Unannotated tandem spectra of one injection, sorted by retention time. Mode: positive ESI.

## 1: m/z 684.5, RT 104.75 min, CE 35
- big peaks: 531.6, 631.5
- mid-size peaks: 317.1, 333.3, 351.5, 375.6, 389.5, 427.2, 491.6, 613.6, 635.6, 649.7, 666.5, 668.2
- small peaks: 335.3, 337.1, 373.3, 509.4

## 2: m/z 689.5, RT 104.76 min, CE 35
- big peaks: 353.3, 409.4
- mid-size peaks: 393.4, 531.6, 589.5, 603.7, 621.4, 622.6
- small peaks: 335.4, 391.3, 392.4, 410.3, 467.5, 508.4, 545.2, 548.6, 560.6, 563.5

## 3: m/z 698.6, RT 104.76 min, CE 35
- big peaks: 491.5, 531.5, 631.5, 632.6
- mid-size peaks: 337.4, 492.5, 532.5, 550.4, 613.6, 614.7
- small peaks: 229.2, 338.4, 369.2, 474.5, 513.7, 514.6, 549.4, 681.6

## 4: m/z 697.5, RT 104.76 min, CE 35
- big peaks: 507.4, 508.4, 547.5, 629.5, 630.6
- mid-size peaks: 351.3, 353.4, 489.4, 516.9, 519.2, 529.5, 530.5, 548.5, 611.6, 612.5, 647.4, 648.6, 665.4

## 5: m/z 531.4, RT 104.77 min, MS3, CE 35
- big peaks: 439.4, 513.4
- mid-size peaks: 159.2, 327.1, 373.6, 405.4, 415.2, 419.6, 421.3, 429.4, 457.5, 475.5, 487.7
- small peaks: 191.2, 213.4, 351.3, 433.4, 449.3

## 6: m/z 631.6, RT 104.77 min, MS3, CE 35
- big peaks: 613.7
- mid-size peaks: 259.3, 277.2, 337.4, 343.5, 351.3, 515.8, 521.6, 531.0, 557.6, 575.4, 595.7
- small peaks: 284.3, 327.7, 329.8, 331.5, 441.6, 529.4

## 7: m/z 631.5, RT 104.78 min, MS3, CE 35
- big peaks: 613.5
- mid-size peaks: 562.0
- small peaks: 350.7, 515.7

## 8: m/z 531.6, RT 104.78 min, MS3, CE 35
- big peaks: 513.5
- mid-size peaks: 227.1, 421.5, 433.4, 439.5
- small peaks: 235.5, 441.7, 473.6, 495.4

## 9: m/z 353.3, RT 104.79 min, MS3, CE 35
- big peaks: 235.3, 317.5, 335.2
- mid-size peaks: 195.0, 252.9

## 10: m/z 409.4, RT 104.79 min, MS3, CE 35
- big peaks: 353.3

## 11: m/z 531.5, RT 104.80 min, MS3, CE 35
- big peaks: 439.6, 495.5, 513.6
- mid-size peaks: 163.2, 191.4, 196.2, 263.3, 271.2, 283.4, 309.4, 338.9, 359.5, 369.2, 421.5, 443.9, 457.6, 475.4, 514.5

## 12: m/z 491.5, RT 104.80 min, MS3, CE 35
- big peaks: 473.3
- mid-size peaks: 154.9, 157.1, 229.1, 245.2, 325.4, 365.4, 393.0, 399.8, 417.5
- small peaks: 150.8, 233.5, 287.3, 293.3, 318.1, 319.3, 322.4, 386.6

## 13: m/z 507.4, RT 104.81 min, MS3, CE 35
- big peaks: 243.3, 259.3, 279.2, 451.7
- mid-size peaks: 167.1, 179.0, 213.3, 261.4, 335.5, 489.7
- small peaks: 467.9

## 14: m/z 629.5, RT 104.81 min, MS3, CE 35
- big peaks: 527.1, 611.8
- mid-size peaks: 195.0, 275.8, 279.0, 281.0, 287.1, 317.3, 333.5, 351.6, 398.8, 421.4, 555.9, 567.4
- small peaks: 212.3, 258.9, 337.2, 610.3

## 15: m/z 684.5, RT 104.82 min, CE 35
- big peaks: 491.5, 531.4, 631.6
- mid-size peaks: 333.3, 373.4, 389.4, 391.4, 473.3, 509.3, 557.6, 613.4, 649.0, 666.6
- small peaks: 337.1, 508.5, 513.4, 573.4, 665.7

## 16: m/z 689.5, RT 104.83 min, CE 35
- big peaks: 353.3, 409.4
- mid-size peaks: 335.3, 531.7, 574.4, 621.4
- small peaks: 337.5, 391.3, 392.3, 532.7, 548.5, 589.6, 590.6, 603.8, 604.5, 622.2

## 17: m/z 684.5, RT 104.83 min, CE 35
- big peaks: 333.3, 389.3
- mid-size peaks: 334.5, 335.3, 375.4, 391.4, 491.4, 492.5, 531.3, 532.5, 571.4, 573.4, 632.6
- small peaks: 349.2, 351.4, 373.4, 561.7, 667.8

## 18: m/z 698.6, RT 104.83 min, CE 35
- big peaks: 491.4, 531.4, 532.5, 613.5, 631.5, 632.5
- mid-size peaks: 337.3, 492.5, 513.5, 549.4, 614.6, 649.5
- small peaks: 351.2, 473.5, 509.5, 514.5, 650.6, 681.5

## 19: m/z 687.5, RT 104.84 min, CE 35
- big peaks: 335.3, 391.4, 547.5, 573.4, 587.5
- mid-size peaks: 334.4, 351.4, 375.3, 407.3, 548.5, 559.6, 561.5, 574.3, 575.5, 577.5, 633.6, 651.5, 669.6

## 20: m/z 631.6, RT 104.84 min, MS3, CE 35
- big peaks: 613.4
- mid-size peaks: 197.3, 203.2, 243.5, 277.4, 295.4, 337.6, 351.4, 427.4, 475.4, 517.7, 531.4, 557.4, 576.6
- small peaks: 403.5, 431.6

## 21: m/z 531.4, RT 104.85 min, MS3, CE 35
- big peaks: 439.5, 513.4
- mid-size peaks: 197.3, 419.5, 421.4, 447.4, 457.5, 473.6, 475.4
- small peaks: 175.4, 213.1, 271.0, 283.4, 331.5, 339.1, 393.6, 401.3, 477.7

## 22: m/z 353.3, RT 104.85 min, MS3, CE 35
- big peaks: 195.1, 313.1, 335.2
- mid-size peaks: 235.0

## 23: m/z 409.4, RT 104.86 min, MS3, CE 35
- big peaks: 353.3
- small peaks: 354.7

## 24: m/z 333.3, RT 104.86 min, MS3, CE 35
- big peaks: 136.3

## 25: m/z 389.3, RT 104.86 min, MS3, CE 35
- big peaks: 333.5
- small peaks: 241.4, 367.2

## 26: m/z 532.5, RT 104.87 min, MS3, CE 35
- big peaks: 514.5
- mid-size peaks: 264.5, 270.2, 422.4, 440.3, 458.2, 458.8, 476.6
- small peaks: 245.5, 252.3, 291.2, 320.5, 347.1, 357.6, 358.7, 362.4, 421.1, 462.3

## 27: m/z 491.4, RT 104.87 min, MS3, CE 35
- big peaks: 473.5
- mid-size peaks: 179.1, 261.1, 321.3, 355.5, 379.1, 399.6, 417.5
- small peaks: 151.4, 155.0, 162.9, 245.1, 263.1, 283.1, 301.5, 337.5, 409.7, 433.5

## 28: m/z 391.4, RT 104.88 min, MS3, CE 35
- big peaks: 335.3
- small peaks: 207.1, 276.8

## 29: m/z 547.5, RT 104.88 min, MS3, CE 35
- big peaks: 251.0, 375.4
- mid-size peaks: 181.1, 315.9, 463.3

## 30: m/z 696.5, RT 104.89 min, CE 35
- big peaks: 507.4, 547.5, 629.5
- mid-size peaks: 351.3, 353.4, 529.5, 611.5, 647.6
- small peaks: 277.2, 279.3, 489.4, 505.3, 517.6, 531.5, 601.7, 628.5, 646.6, 665.4

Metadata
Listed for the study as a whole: food metagenome, blank sample
Instrument: LTQ-FT (Thermo Fisher Scientific)
Run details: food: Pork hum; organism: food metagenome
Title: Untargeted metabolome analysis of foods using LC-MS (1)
